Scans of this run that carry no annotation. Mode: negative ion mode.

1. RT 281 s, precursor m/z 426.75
strong (>30%): 126.91 109.06

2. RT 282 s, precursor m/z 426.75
strong (>30%): 126.91

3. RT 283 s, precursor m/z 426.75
strong (>30%): 126.90

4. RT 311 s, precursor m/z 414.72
strong (>30%): 252.75 250.75
medium (5-30%): 254.75 158.95 204.90
weak (<5%): 168.49 202.90 395.63

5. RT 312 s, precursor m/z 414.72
strong (>30%): 252.75 250.75
medium (5-30%): 254.75 202.90
weak (<5%): 204.90 376.04

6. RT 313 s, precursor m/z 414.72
strong (>30%): 252.75 250.75
medium (5-30%): 254.75 248.76

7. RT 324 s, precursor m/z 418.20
strong (>30%): 190.10 163.09 418.20 126.90 374.96
medium (5-30%): 218.09 199.10 188.08

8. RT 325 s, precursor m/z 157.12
strong (>30%): 116.95 157.12

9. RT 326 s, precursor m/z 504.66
strong (>30%): 250.75 127.00 252.75 126.90
medium (5-30%): 248.76 348.91 441.18 389.09 407.10

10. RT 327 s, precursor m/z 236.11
strong (>30%): 177.09 192.11

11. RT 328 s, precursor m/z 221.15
strong (>30%): 221.16

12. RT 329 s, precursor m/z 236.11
strong (>30%): 192.12

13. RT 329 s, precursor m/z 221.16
strong (>30%): 221.16

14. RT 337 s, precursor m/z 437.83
strong (>30%): 126.91

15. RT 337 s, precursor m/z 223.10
strong (>30%): 156.94 223.10 182.92 223.29 138.91

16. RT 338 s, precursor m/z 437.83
strong (>30%): 252.75 294.91 354.88

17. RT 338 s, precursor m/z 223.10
strong (>30%): 223.10 182.92 156.94

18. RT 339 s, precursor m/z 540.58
strong (>30%): 126.90

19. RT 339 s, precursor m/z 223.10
strong (>30%): 223.10 182.92 156.94

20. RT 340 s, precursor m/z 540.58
strong (>30%): 126.90

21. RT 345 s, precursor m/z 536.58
strong (>30%): 126.90

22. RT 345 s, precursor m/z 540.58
strong (>30%): 126.91

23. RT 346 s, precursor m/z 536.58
strong (>30%): 126.90

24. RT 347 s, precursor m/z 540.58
strong (>30%): 126.91

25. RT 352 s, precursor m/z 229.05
strong (>30%): 206.95 188.94 122.97 147.08 106.04

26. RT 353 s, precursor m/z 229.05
strong (>30%): 188.94 149.10 206.95 122.97

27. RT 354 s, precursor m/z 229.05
strong (>30%): 149.10 188.94

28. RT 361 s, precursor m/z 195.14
strong (>30%): 195.14

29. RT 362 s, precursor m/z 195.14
strong (>30%): 107.05

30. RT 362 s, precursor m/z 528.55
strong (>30%): 126.91

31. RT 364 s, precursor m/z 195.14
strong (>30%): 195.14

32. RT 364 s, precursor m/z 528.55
strong (>30%): 126.90

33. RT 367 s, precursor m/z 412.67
strong (>30%): 126.91

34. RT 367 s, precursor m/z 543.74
strong (>30%): 250.75 252.75
medium (5-30%): 248.76 126.91

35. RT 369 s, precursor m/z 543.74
strong (>30%): 250.75 252.75
medium (5-30%): 248.75 126.91 173.99 525.20 163.00

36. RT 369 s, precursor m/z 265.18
strong (>30%): 126.91 156.93

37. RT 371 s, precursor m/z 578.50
strong (>30%): 254.75 252.75
medium (5-30%): 242.83
weak (<5%): 536.62 253.76 300.73 322.74 165.13

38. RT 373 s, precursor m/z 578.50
strong (>30%): 254.75 252.75
medium (5-30%): 322.74 126.91 255.75
weak (<5%): 471.05 242.83 320.75 113.92 455.70

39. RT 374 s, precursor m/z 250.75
strong (>30%): 188.94

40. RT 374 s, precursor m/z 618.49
strong (>30%): 126.91 250.75 252.75 296.74 298.74
medium (5-30%): 296.74 248.76 240.83 298.73 364.73

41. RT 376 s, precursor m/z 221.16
strong (>30%): 221.16

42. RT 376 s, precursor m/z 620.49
strong (>30%): 252.75 126.90 250.75 298.74 240.83
medium (5-30%): 296.75 320.75 300.74 318.74

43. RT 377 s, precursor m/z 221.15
strong (>30%): 221.15

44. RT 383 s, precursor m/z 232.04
strong (>30%): 232.04

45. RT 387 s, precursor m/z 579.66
strong (>30%): 254.75 361.20

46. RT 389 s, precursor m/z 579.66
strong (>30%): 126.91 339.90

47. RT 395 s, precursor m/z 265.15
strong (>30%): 265.15 220.83 222.10

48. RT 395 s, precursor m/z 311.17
strong (>30%): 311.17
medium (5-30%): 197.03

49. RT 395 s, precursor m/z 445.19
strong (>30%): 160.04 216.11 134.04

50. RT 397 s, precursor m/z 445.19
strong (>30%): 126.90

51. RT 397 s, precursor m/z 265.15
strong (>30%): 265.15

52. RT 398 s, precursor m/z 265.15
strong (>30%): 265.15

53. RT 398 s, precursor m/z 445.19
strong (>30%): 445.05

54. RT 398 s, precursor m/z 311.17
strong (>30%): 311.17
medium (5-30%): 211.04 198.03

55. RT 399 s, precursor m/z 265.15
strong (>30%): 265.15

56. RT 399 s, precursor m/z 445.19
strong (>30%): 366.17

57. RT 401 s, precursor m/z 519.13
strong (>30%): 431.11 432.12 403.12
medium (5-30%): 519.13 459.11 445.10

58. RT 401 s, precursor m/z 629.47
strong (>30%): 126.91 252.75 265.15 250.76
medium (5-30%): 254.75

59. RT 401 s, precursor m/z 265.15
strong (>30%): 265.15

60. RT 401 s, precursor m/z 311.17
strong (>30%): 311.17
weak (<5%): 126.90

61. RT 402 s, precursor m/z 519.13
strong (>30%): 431.12 432.12 519.13 459.11 444.09
medium (5-30%): 126.91 460.12

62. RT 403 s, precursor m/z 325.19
strong (>30%): 325.18
medium (5-30%): 197.02

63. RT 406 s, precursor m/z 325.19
strong (>30%): 325.19

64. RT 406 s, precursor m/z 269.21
strong (>30%): 269.21 251.20

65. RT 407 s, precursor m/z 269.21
strong (>30%): 269.21
medium (5-30%): 251.20

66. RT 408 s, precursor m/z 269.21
strong (>30%): 269.21
medium (5-30%): 251.20

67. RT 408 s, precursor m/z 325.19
strong (>30%): 325.19
weak (<5%): 197.03

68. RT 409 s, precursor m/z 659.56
strong (>30%): 252.75 126.91 250.75 116.93 254.75

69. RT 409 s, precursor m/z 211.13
strong (>30%): 126.91

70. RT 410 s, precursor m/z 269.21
strong (>30%): 269.21
medium (5-30%): 251.20

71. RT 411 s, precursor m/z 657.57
strong (>30%): 252.75 250.76 126.91 530.97
medium (5-30%): 254.75 497.74 248.76 204.99

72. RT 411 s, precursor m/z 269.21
strong (>30%): 269.21

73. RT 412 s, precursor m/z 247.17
strong (>30%): 231.10 247.17

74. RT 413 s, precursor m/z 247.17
strong (>30%): 247.17

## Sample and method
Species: Asparagopsis taxiformis
MS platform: Bruker timsTOF
Preparation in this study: Freeze-dried biomass extracted with DCM:MeOH 2:1, fractionated by VLC (B', D', F', H', I'); Kinetex C18 reversed phase, water/acetonitrile with formic acid gradient, timsTOF Pro 2, negative ESI, DDA.
Study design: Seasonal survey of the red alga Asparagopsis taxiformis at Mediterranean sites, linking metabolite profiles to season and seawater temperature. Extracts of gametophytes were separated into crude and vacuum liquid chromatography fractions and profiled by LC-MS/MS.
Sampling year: 2023
Material: gametophyte thalli
Time: Winter
Sample: temp: 17
Data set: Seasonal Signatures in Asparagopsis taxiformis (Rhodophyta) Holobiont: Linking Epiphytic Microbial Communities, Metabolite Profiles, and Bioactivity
